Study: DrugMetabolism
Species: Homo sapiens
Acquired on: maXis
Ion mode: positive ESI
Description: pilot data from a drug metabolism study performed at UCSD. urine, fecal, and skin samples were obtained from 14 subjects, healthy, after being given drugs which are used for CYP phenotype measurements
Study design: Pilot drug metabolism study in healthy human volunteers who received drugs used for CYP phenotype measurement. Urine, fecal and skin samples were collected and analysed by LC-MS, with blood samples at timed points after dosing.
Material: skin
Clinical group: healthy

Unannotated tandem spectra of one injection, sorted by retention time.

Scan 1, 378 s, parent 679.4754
(337.105, 5024); (338.108, 1571); (365.136, 10000); (366.141, 2776); (367.139, 704); (496.830, 415)

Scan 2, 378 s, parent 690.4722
(177.117, 985); (186.120, 909); (283.269, 1389); (337.237, 985); (479.228, 909); (660.980, 884); (686.798, 4873); (687.139, 9092); (687.464, 8687); (687.804, 1793); (688.127, 2046); (688.471, 2323); (688.509, 1187); (690.469, 10000)

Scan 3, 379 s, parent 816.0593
(81.064, 1066); (89.052, 1222); (117.088, 2132); (175.135, 3261); (281.246, 2696); (337.106, 2069); (634.570, 2383); (812.593, 1567); (813.045, 2444); (813.084, 1442); (813.617, 1881); (814.157, 2069); (814.549, 2257); (816.061, 10000)

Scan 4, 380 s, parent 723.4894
(117.087, 768); (327.078, 641); (439.210, 1304); (495.272, 986); (496.274, 874); (551.331, 2163); (552.343, 1163); (607.394, 4053); (608.395, 1135); (663.454, 10000); (664.459, 3672); (665.469, 1395); (685.435, 2537); (686.443, 592)

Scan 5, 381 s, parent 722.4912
(117.088, 423); (383.142, 536); (439.205, 853); (495.269, 1654); (551.327, 3113); (552.337, 765); (607.391, 3958); (608.392, 1501); (609.400, 507); (663.455, 10000); (664.458, 5923); (665.463, 940); (685.433, 2197); (686.441, 656)

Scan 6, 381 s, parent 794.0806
(87.039, 3640); (99.076, 3264); (108.082, 4082); (115.071, 4285); (117.087, 6089); (137.101, 3435); (157.119, 5137); (166.126, 3538); (175.130, 9829); (204.154, 3469); (233.172, 10000); (262.192, 3911); (281.246, 4250); (291.219, 5376)

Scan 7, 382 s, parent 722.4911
(439.202, 565); (495.264, 1399); (496.266, 507); (551.330, 2527); (552.333, 839); (607.389, 3411); (608.396, 1659); (663.455, 10000); (664.458, 4795); (665.463, 959); (685.441, 1492); (686.441, 418)

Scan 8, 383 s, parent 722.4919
(439.203, 524); (495.268, 1703); (551.330, 2595); (552.332, 740); (607.391, 3699); (608.398, 1893); (663.455, 10000); (664.458, 4434); (665.458, 1105); (685.438, 1582); (686.435, 527)

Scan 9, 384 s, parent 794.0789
(87.039, 3274); (117.085, 4041); (137.103, 3745); (166.124, 2389); (175.131, 10000); (204.160, 2006); (233.172, 8198); (253.222, 1888); (281.244, 3098); (291.220, 2891); (425.313, 2124); (599.449, 1829); (663.459, 2686); (790.550, 2625)

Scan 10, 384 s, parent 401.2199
(147.115, 1290); (163.075, 2405); (263.055, 1056); (326.679, 1525); (337.992, 1788); (352.678, 10000); (353.177, 3665); (353.679, 4106); (360.716, 1027); (361.220, 1056); (373.671, 1027); (386.990, 939); (389.701, 968); (399.311, 6479)

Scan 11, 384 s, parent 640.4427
(221.143, 409); (225.161, 686); (295.162, 488); (311.293, 462); (325.187, 409); (337.102, 409); (378.706, 449); (404.256, 475); (615.408, 422); (637.496, 541); (637.543, 1042); (638.472, 646); (638.546, 567); (640.445, 10000)

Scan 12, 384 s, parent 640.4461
(115.107, 623); (234.049, 567); (272.699, 470); (273.182, 415); (325.199, 526); (337.109, 650); (404.353, 526); (522.993, 401); (545.985, 457); (558.312, 415); (637.178, 567); (637.540, 885); (637.962, 830); (640.448, 10000)

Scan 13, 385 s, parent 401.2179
(163.072, 2856); (273.132, 1398); (278.078, 1118); (347.991, 1242); (352.679, 10000); (353.193, 3262); (353.681, 6396); (354.180, 2610); (357.977, 1118); (367.993, 1366); (378.003, 2949); (380.003, 1180); (399.139, 1366); (399.311, 5713)

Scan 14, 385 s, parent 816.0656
(82.030, 408); (99.079, 562); (117.089, 600); (152.079, 385); (186.122, 554); (244.164, 385); (343.922, 385); (641.926, 385); (812.551, 1293); (813.054, 1670); (813.588, 1355); (813.635, 1108); (814.552, 1024); (816.060, 10000)

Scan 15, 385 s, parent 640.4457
(99.076, 323); (115.074, 269); (117.087, 404); (204.153, 202); (337.100, 269); (485.423, 242); (553.754, 215); (637.501, 505); (637.540, 363); (637.963, 727); (638.472, 303); (638.550, 646); (638.599, 357); (640.445, 10000)

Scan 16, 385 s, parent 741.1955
(167.051, 1561); (239.093, 3057); (299.062, 10000); (300.060, 4243); (301.049, 1317); (355.067, 2666); (359.027, 2406); (360.028, 1593); (415.039, 3284); (429.088, 2406); (430.091, 1724); (503.110, 3318); (504.108, 2325); (505.112, 1431)

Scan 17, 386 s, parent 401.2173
(85.026, 1205); (148.958, 1042); (163.073, 1726); (289.069, 1042); (323.126, 1238); (351.010, 1042); (352.677, 6709); (352.958, 1042); (353.179, 4463); (353.680, 3550); (354.179, 2542); (373.196, 1010); (377.001, 1075); (399.310, 10000)

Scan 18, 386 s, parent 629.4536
(81.027, 4028); (82.031, 1736); (115.109, 7588); (116.110, 1705); (117.087, 4324); (173.152, 7734); (175.131, 3352); (185.135, 5737); (214.153, 10000); (231.195, 3706); (243.175, 6265); (272.200, 2793); (289.243, 1736); (627.454, 1912)

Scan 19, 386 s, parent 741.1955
(149.038, 1862); (167.056, 2196); (281.053, 2260); (299.063, 10000); (300.064, 1841); (301.062, 2551); (355.068, 2260); (359.028, 6611); (411.353, 1779); (415.036, 5356); (429.091, 2092); (430.097, 2008); (503.107, 4519); (504.104, 3201)

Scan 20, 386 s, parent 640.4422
(173.151, 452); (215.191, 183); (243.182, 318); (272.207, 183); (316.032, 306); (323.189, 190); (325.189, 190); (385.231, 183); (593.401, 183); (622.023, 190); (637.407, 208); (637.545, 275); (638.465, 367); (640.447, 10000)

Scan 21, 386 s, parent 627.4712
(115.107, 1438); (117.087, 1689); (173.151, 2891); (173.177, 629); (175.129, 782); (185.138, 712); (210.893, 573); (214.153, 2416); (231.197, 1481); (243.177, 1173); (311.212, 656); (371.241, 796); (624.033, 10000); (625.031, 1438)

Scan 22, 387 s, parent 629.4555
(81.026, 7700); (115.108, 6846); (117.088, 3008); (173.150, 7480); (175.130, 2544); (185.134, 10000); (214.156, 4670); (231.196, 1492); (233.170, 1541); (234.182, 1492); (243.177, 4058); (272.198, 2250); (272.701, 1614); (330.237, 1443)

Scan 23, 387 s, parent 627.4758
(81.025, 861); (115.109, 877); (117.089, 1722); (159.131, 1116); (173.152, 2488); (185.135, 1643); (214.153, 4099); (272.698, 1148); (371.244, 861); (542.004, 750); (624.033, 10000); (624.538, 829); (625.035, 2615); (627.481, 925)

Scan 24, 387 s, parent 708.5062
(99.078, 965); (108.083, 766); (117.090, 704); (157.114, 1011); (191.086, 766); (233.176, 1026); (267.170, 612); (337.104, 1118); (365.138, 10000); (366.141, 842); (367.142, 858); (705.475, 781); (705.979, 704); (706.490, 1149)

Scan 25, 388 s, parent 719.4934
(117.084, 457); (383.149, 421); (439.205, 1174); (495.264, 2849); (496.273, 986); (551.332, 2393); (552.336, 511); (607.387, 4929); (608.397, 1765); (663.453, 10000); (664.456, 3010); (716.473, 484); (719.495, 2678)

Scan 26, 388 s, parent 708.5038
(81.032, 520); (117.086, 677); (157.124, 771); (206.142, 1842); (235.160, 646); (264.176, 945); (283.122, 551); (337.104, 551); (365.139, 10000); (366.144, 2852); (367.148, 819); (663.421, 551); (705.481, 961); (706.618, 520)

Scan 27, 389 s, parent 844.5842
(99.076, 1421); (117.086, 1114); (337.102, 1058); (379.036, 1030); (823.240, 1086); (841.577, 1142); (841.618, 1810); (841.662, 2396); (841.921, 3009); (842.105, 3454); (842.253, 2255); (842.570, 1226); (842.629, 1810); (844.587, 10000)

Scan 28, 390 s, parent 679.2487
(337.103, 3206); (338.109, 823); (365.136, 10000); (366.141, 2537); (367.142, 538)

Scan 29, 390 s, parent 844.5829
(117.086, 622); (173.149, 518); (215.145, 682); (244.169, 756); (290.726, 563); (356.925, 563); (479.242, 607); (841.124, 800); (841.584, 1422); (841.905, 829); (842.105, 578); (842.245, 1378); (842.596, 1318); (844.577, 10000)

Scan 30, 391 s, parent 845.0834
(175.136, 671); (215.144, 671); (307.265, 705); (795.563, 740); (841.575, 1204); (841.630, 705); (841.922, 2031); (842.107, 912); (842.229, 1325); (842.565, 1308); (842.941, 843); (843.050, 775); (843.578, 3976); (845.077, 10000)

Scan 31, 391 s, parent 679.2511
(337.105, 3979); (338.112, 1225); (365.136, 10000); (366.137, 2194); (367.146, 707)

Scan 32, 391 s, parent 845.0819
(157.113, 431); (175.133, 398); (233.170, 356); (244.166, 472); (679.469, 364); (768.539, 323); (841.148, 356); (841.578, 977); (841.918, 613); (842.106, 340); (842.262, 398); (842.609, 381); (842.938, 497); (845.080, 10000)

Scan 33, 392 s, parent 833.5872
(117.088, 8066); (157.100, 3896); (157.120, 4417); (175.131, 4602); (215.143, 7515); (244.166, 5581); (273.185, 10000); (302.209, 4692); (331.232, 4907); (447.292, 4478); (621.418, 4570); (829.555, 4878); (830.058, 6719); (831.621, 4080)

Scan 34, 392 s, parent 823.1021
(87.040, 2683); (99.076, 3293); (101.094, 2195); (108.083, 2781); (115.072, 3025); (117.088, 6855); (137.103, 3877); (157.116, 1854); (166.126, 3196); (175.131, 10000); (204.154, 2366); (233.174, 5903); (291.221, 2878); (367.264, 1902)

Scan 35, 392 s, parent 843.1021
(108.077, 4803); (117.091, 3385); (151.095, 2834); (175.131, 6378); (179.075, 2756); (215.146, 3070); (337.092, 2834); (470.306, 2756); (505.337, 3385); (583.372, 3306); (839.562, 3227); (839.662, 10000); (840.659, 6298); (841.594, 4880)

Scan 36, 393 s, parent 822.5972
(87.040, 2578); (101.090, 2489); (108.081, 2710); (115.072, 4375); (117.087, 10000); (137.104, 2827); (157.122, 1355); (175.131, 6333); (195.148, 4507); (204.151, 3240); (233.173, 7939); (262.195, 3740); (291.215, 4624); (349.261, 1547)

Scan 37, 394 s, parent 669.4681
(116.071, 751); (163.122, 911); (175.131, 1038); (176.786, 639); (184.859, 623); (195.150, 767); (210.893, 591); (227.201, 671); (307.266, 735); (666.201, 862); (666.537, 1614); (667.475, 1869); (667.550, 3066); (669.467, 10000)

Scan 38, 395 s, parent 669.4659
(115.107, 643); (117.088, 1791); (173.151, 723); (260.126, 482); (302.205, 884); (337.107, 873); (364.994, 482); (666.440, 471); (666.548, 873); (666.633, 494); (667.012, 723); (667.462, 1423); (667.530, 1274); (669.468, 10000)

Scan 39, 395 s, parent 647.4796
(101.092, 552); (115.107, 907); (117.088, 1715); (173.153, 569); (233.176, 816); (337.105, 10000); (338.114, 1055)

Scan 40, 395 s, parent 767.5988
(133.087, 616); (213.006, 729); (283.260, 1962); (301.181, 518); (308.271, 535); (668.578, 600); (687.197, 567); (750.684, 665); (764.190, 1799); (764.518, 1281); (765.571, 1021); (765.665, 567); (766.052, 616); (767.599, 10000)

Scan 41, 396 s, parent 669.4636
(99.075, 512); (115.108, 408); (214.157, 416); (231.193, 364); (243.177, 468); (322.969, 312); (365.129, 408); (665.522, 520); (666.544, 408); (666.988, 1119); (667.443, 659); (667.488, 789); (667.559, 737); (669.468, 10000)

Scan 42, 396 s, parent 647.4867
(117.086, 1671); (173.153, 798); (175.128, 1006); (233.170, 411); (337.104, 10000); (338.107, 1215)

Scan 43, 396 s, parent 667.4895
(101.091, 3450); (108.084, 4015); (115.076, 3450); (117.086, 10000); (175.132, 3522); (247.825, 4366); (365.137, 9578); (496.278, 3522); (551.341, 3522); (608.394, 8310); (664.467, 8519); (664.625, 4295); (665.539, 4295); (667.483, 8097)

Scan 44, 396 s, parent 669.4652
(103.070, 240); (115.108, 338); (117.090, 229); (206.139, 344); (243.171, 480); (301.720, 246); (337.108, 404); (447.303, 338); (666.521, 246); (667.365, 267); (667.477, 1097); (667.542, 382); (667.947, 338); (669.466, 10000)

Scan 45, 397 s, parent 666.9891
(108.082, 5000); (137.106, 5332); (175.135, 4751); (337.104, 5083); (365.155, 4417); (495.271, 10000); (496.271, 5415); (551.336, 5498); (552.334, 7002); (607.399, 7915); (608.397, 5166); (663.464, 5918); (664.462, 7334); (664.532, 6084)

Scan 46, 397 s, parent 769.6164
(117.085, 485); (166.126, 1104); (197.011, 996); (199.978, 1063); (283.258, 538); (307.263, 606); (315.281, 431); (366.149, 457); (489.808, 498); (765.586, 727); (766.597, 781); (767.486, 996); (767.597, 10000); (769.612, 5747)

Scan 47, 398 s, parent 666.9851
(117.087, 6445); (137.105, 3691); (224.161, 3960); (439.200, 4363); (447.293, 3154); (495.268, 7183); (551.316, 7383); (552.330, 6445); (607.375, 5034); (608.398, 4229); (663.458, 7720); (664.457, 10000); (664.560, 3223); (665.483, 3826)

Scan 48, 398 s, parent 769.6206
(177.112, 539); (307.255, 491); (308.270, 551); (557.878, 467); (765.603, 515); (765.653, 659); (766.208, 455); (766.590, 826); (767.501, 839); (767.603, 10000); (769.618, 7568)

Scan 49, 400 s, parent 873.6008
(101.093, 922); (115.068, 922); (117.085, 1971); (166.126, 1230); (175.132, 832); (233.170, 1176); (289.174, 687); (869.677, 778); (870.682, 796); (871.118, 687); (871.627, 742); (871.697, 723); (872.097, 651); (873.600, 10000)

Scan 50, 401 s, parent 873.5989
(99.075, 1350); (117.086, 950); (217.098, 817); (233.178, 717); (295.264, 1133); (447.291, 900); (505.336, 783); (750.383, 767); (871.100, 933); (871.137, 867); (871.631, 1583); (871.670, 983); (872.096, 1000); (873.597, 10000)

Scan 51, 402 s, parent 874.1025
(117.086, 1321); (175.131, 618); (217.108, 473); (233.172, 764); (269.912, 436); (305.873, 618); (439.313, 460); (679.111, 448); (853.593, 606); (870.637, 642); (871.626, 1163); (872.142, 485); (872.597, 3004); (874.105, 10000)

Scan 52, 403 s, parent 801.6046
(87.038, 941); (117.091, 781); (175.007, 710); (186.124, 568); (225.266, 835); (233.184, 710); (284.909, 533); (474.347, 533); (554.393, 622); (571.344, 568); (751.271, 533); (797.644, 923); (798.639, 1119); (801.607, 10000)

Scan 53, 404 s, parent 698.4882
(157.109, 1522); (175.133, 1318); (186.128, 977); (195.101, 1227); (247.828, 1182); (286.858, 2228); (342.218, 1455); (380.242, 1295); (658.316, 1023); (679.454, 1522); (696.007, 1091); (696.485, 1318); (696.513, 1250); (698.485, 10000)

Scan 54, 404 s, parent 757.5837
(166.127, 2040); (177.124, 768); (213.129, 1009); (269.253, 1360); (277.118, 789); (293.212, 702); (337.104, 1688); (389.269, 811); (503.323, 789); (572.376, 724); (584.387, 746); (754.519, 811); (755.528, 965); (757.578, 10000)

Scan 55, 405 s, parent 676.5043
(173.152, 441); (176.134, 448); (233.175, 426); (337.105, 4187); (365.135, 10000); (366.144, 1556)

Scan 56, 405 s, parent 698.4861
(117.083, 1383); (215.145, 1182); (233.183, 1283); (267.176, 1302); (305.874, 1062); (409.273, 1884); (409.766, 1122); (438.292, 1243); (496.831, 1042); (574.889, 1062); (695.581, 1423); (696.017, 2485); (696.516, 1362); (698.485, 10000)

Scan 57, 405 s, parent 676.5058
(115.108, 782); (117.086, 829); (337.107, 4255); (338.106, 1072); (365.138, 10000); (366.141, 1774)

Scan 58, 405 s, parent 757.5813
(177.113, 488); (195.141, 415); (199.097, 403); (217.104, 500); (337.102, 464); (409.776, 671); (438.290, 524); (438.791, 598); (445.238, 659); (583.901, 439); (610.275, 427); (754.678, 451); (755.586, 500); (757.581, 10000)

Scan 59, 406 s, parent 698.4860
(115.110, 1011); (117.087, 727); (215.144, 958); (247.834, 2358); (306.203, 851); (365.141, 780); (409.269, 745); (467.319, 922); (525.854, 1472); (687.494, 745); (695.557, 798); (696.008, 1720); (696.984, 833); (698.486, 10000)

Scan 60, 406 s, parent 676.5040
(115.106, 486); (117.087, 1135); (173.152, 506); (337.105, 4192); (338.108, 594); (365.136, 10000); (366.139, 1675)

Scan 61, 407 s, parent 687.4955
(87.040, 2703); (108.081, 4204); (115.071, 4509); (115.109, 3835); (117.086, 10000); (137.103, 3572); (166.126, 2113); (173.152, 4924); (175.132, 6577); (185.133, 3748); (233.175, 3921); (337.108, 1938); (485.334, 2091); (685.431, 5859)

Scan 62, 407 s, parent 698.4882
(81.025, 591); (173.152, 673); (243.173, 591); (247.830, 838); (248.161, 632); (309.282, 618); (337.102, 646); (438.300, 714); (525.350, 591); (695.599, 906); (695.981, 797); (696.507, 1154); (696.977, 728); (698.489, 10000)

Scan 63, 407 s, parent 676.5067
(115.108, 1274); (117.088, 676); (173.152, 1176); (175.134, 775); (233.172, 627); (337.105, 4922); (338.105, 437); (365.138, 10000); (366.139, 1394)

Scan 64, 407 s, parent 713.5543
(99.075, 645); (108.073, 582); (117.084, 686); (166.128, 645); (272.201, 665); (288.225, 582); (376.169, 707); (389.249, 790); (481.186, 665); (710.466, 665); (711.163, 853); (711.467, 1206); (711.567, 1580); (713.552, 10000)

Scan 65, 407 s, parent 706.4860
(117.087, 1193); (233.104, 596); (305.880, 613); (319.085, 818); (337.104, 903); (365.137, 10000); (366.130, 1124); (605.456, 630); (701.697, 648); (702.991, 2028); (703.444, 698); (703.500, 1362); (704.963, 784); (706.485, 5913)

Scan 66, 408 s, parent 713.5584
(99.081, 608); (227.199, 590); (261.708, 573); (302.212, 521); (324.239, 521); (360.778, 764); (365.144, 798); (670.428, 608); (710.474, 660); (711.159, 868); (711.459, 851); (711.562, 677); (711.730, 642); (713.555, 10000)

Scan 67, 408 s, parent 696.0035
(117.088, 7121); (173.153, 7877); (175.132, 7271); (193.155, 10000); (214.158, 5909); (227.196, 5759); (231.192, 5909); (371.744, 5909); (447.295, 6665); (467.315, 6214); (475.289, 6365); (505.339, 8182); (693.564, 8483); (696.014, 5909)

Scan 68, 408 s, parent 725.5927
(262.197, 736); (343.083, 660); (475.933, 698); (495.267, 1000); (551.337, 1981); (607.393, 1812); (608.401, 1812); (609.396, 660); (663.450, 4358); (664.449, 1510); (685.428, 1698); (722.557, 604); (723.578, 906); (725.595, 10000)

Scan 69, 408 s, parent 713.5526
(101.088, 523); (108.078, 675); (233.175, 551); (269.249, 537); (337.104, 675); (365.141, 675); (366.135, 634); (397.168, 551); (432.663, 496); (711.447, 496); (711.499, 579); (711.576, 688); (711.679, 510); (713.549, 10000)

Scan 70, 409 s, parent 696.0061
(115.072, 4343); (117.087, 10000); (214.154, 3435); (227.198, 3435); (247.159, 3738); (281.252, 4749); (302.228, 3635); (310.310, 4749); (313.198, 3738); (337.119, 4343); (409.272, 5352); (625.618, 3738); (656.015, 3435); (693.543, 4041)

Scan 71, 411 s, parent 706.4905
(117.088, 1432); (227.198, 951); (228.200, 682); (262.148, 604); (283.263, 1521); (292.868, 425); (337.105, 604); (364.239, 425); (365.135, 10000); (366.140, 1980); (389.255, 492); (467.305, 470); (612.383, 425); (706.481, 5527)

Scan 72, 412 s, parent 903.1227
(233.174, 803); (255.243, 769); (473.335, 803); (679.454, 703); (899.618, 4749); (899.956, 6235); (900.143, 769); (900.294, 3831); (900.631, 3110); (900.960, 1488); (901.014, 853); (901.168, 953); (901.613, 3127); (903.124, 10000)

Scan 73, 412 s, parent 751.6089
(108.079, 2500); (115.075, 1591); (166.133, 1331); (175.133, 2467); (186.124, 2111); (195.149, 1493); (206.137, 1721); (227.193, 1428); (233.173, 2111); (269.244, 1461); (447.301, 1493); (510.798, 1591); (749.519, 2338); (751.605, 10000)

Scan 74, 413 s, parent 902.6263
(195.150, 582); (233.175, 2043); (291.216, 582); (297.864, 692); (313.192, 660); (409.300, 676); (621.417, 1353); (894.461, 645); (898.644, 692); (899.619, 3098); (899.954, 3191); (900.301, 2043); (900.638, 2610); (902.625, 10000)

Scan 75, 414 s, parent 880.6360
(115.072, 3123); (117.087, 8467); (137.104, 4109); (157.123, 3945); (166.125, 5479); (175.133, 10000); (195.147, 4329); (224.172, 2795); (233.172, 7207); (234.181, 3232); (253.191, 3042); (291.219, 2712); (320.238, 4465); (349.260, 3042)

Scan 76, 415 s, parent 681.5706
(337.104, 4492); (338.111, 834); (365.136, 10000); (366.140, 2615); (681.561, 1729)

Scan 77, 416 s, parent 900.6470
(115.071, 3687); (117.090, 3119); (157.098, 2694); (233.177, 3119); (502.818, 2694); (506.342, 2978); (563.384, 3405); (592.946, 2765); (679.472, 2978); (898.317, 2978); (898.629, 3405); (898.666, 3331); (899.139, 2553); (900.644, 10000)

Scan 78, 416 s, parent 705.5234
(108.083, 792); (115.108, 1349); (117.086, 2920); (174.144, 656); (175.130, 2302); (213.116, 631); (227.199, 767); (233.173, 792); (283.262, 916); (291.215, 582); (365.137, 10000); (365.183, 668); (366.145, 990); (367.143, 792)

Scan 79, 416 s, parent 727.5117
(117.087, 1389); (139.067, 1080); (188.912, 1142); (309.274, 2191); (552.343, 1450); (609.389, 1420); (665.469, 1420); (685.429, 1605); (686.424, 1327); (724.556, 1142); (725.030, 2098); (725.550, 2715); (725.591, 2314); (727.508, 10000)

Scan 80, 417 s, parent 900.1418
(101.092, 2382); (166.133, 2314); (186.122, 2040); (233.172, 2178); (393.196, 2246); (558.378, 2517); (564.385, 2382); (571.896, 2382); (583.366, 2653); (589.927, 2246); (679.451, 2585); (795.536, 2108); (898.300, 2246); (900.149, 10000)

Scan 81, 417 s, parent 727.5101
(85.097, 1072); (273.185, 763); (289.238, 742); (309.280, 1237); (608.407, 1176); (664.454, 825); (664.497, 887); (665.450, 1484); (677.428, 660); (724.820, 969); (725.025, 866); (725.367, 825); (725.591, 3257); (727.513, 10000)

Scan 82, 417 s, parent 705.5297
(99.083, 557); (115.105, 988); (117.086, 1863); (157.120, 669); (173.153, 557); (175.133, 2581); (203.166, 589); (213.116, 988); (233.172, 541); (283.264, 653); (365.135, 10000); (366.148, 939); (380.246, 939); (417.246, 685)

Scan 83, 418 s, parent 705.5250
(81.063, 674); (99.072, 638); (115.073, 780); (115.107, 1312); (117.085, 851); (166.128, 975); (173.153, 780); (175.132, 2269); (232.112, 886); (233.175, 1383); (365.137, 10000); (366.136, 2039); (413.376, 745); (664.525, 692)

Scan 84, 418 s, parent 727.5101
(101.064, 1195); (173.148, 1389); (243.169, 1584); (269.243, 1416); (293.874, 1111); (309.272, 1750); (484.321, 1111); (552.334, 2555); (665.470, 1416); (724.995, 1084); (725.031, 1389); (725.600, 7000); (725.820, 1416); (727.508, 10000)

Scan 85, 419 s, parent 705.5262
(108.080, 800); (115.108, 1322); (117.086, 956); (146.112, 643); (173.153, 2383); (174.154, 574); (175.129, 2347); (203.165, 626); (291.216, 835); (309.229, 626); (349.250, 974); (365.087, 591); (365.135, 10000); (366.135, 2052)

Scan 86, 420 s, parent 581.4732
(124.082, 1076); (150.065, 918); (204.167, 1393); (227.044, 1076); (239.240, 1108); (345.092, 918); (558.018, 2089); (578.506, 1202); (578.664, 2786); (579.296, 1140); (579.411, 1108); (579.488, 1140); (579.653, 1614); (581.480, 10000)

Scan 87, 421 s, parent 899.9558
(117.088, 3628); (118.093, 1710); (145.119, 1658); (157.116, 4197); (175.148, 1917); (291.214, 2020); (337.248, 1658); (479.264, 1761); (551.498, 1710); (795.543, 2435); (841.035, 2280); (897.971, 2539); (898.277, 2798); (899.958, 10000)

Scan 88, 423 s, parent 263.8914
(149.022, 667); (189.111, 724); (211.879, 551); (221.863, 986); (222.127, 724); (234.893, 696); (236.897, 667); (245.887, 840); (248.782, 580); (252.902, 1072); (254.906, 1160); (261.128, 667); (261.912, 609); (262.133, 10000)

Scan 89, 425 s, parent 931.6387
(116.073, 1071); (146.105, 1162); (206.143, 1009); (281.255, 1009); (283.257, 1162); (325.220, 1009); (619.721, 1009); (881.285, 1009); (890.007, 1132); (911.933, 1284); (929.170, 3516); (929.242, 1101); (929.674, 1560); (931.630, 10000)

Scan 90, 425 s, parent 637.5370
(157.121, 810); (204.088, 903); (211.167, 903); (271.127, 779); (321.175, 841); (337.092, 966); (359.170, 903); (371.017, 779); (377.101, 872); (390.740, 903); (547.506, 779); (634.915, 810); (635.320, 872); (637.541, 10000)

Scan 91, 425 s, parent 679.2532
(337.106, 5112); (338.112, 1162); (365.135, 10000); (366.137, 2126); (367.143, 421)
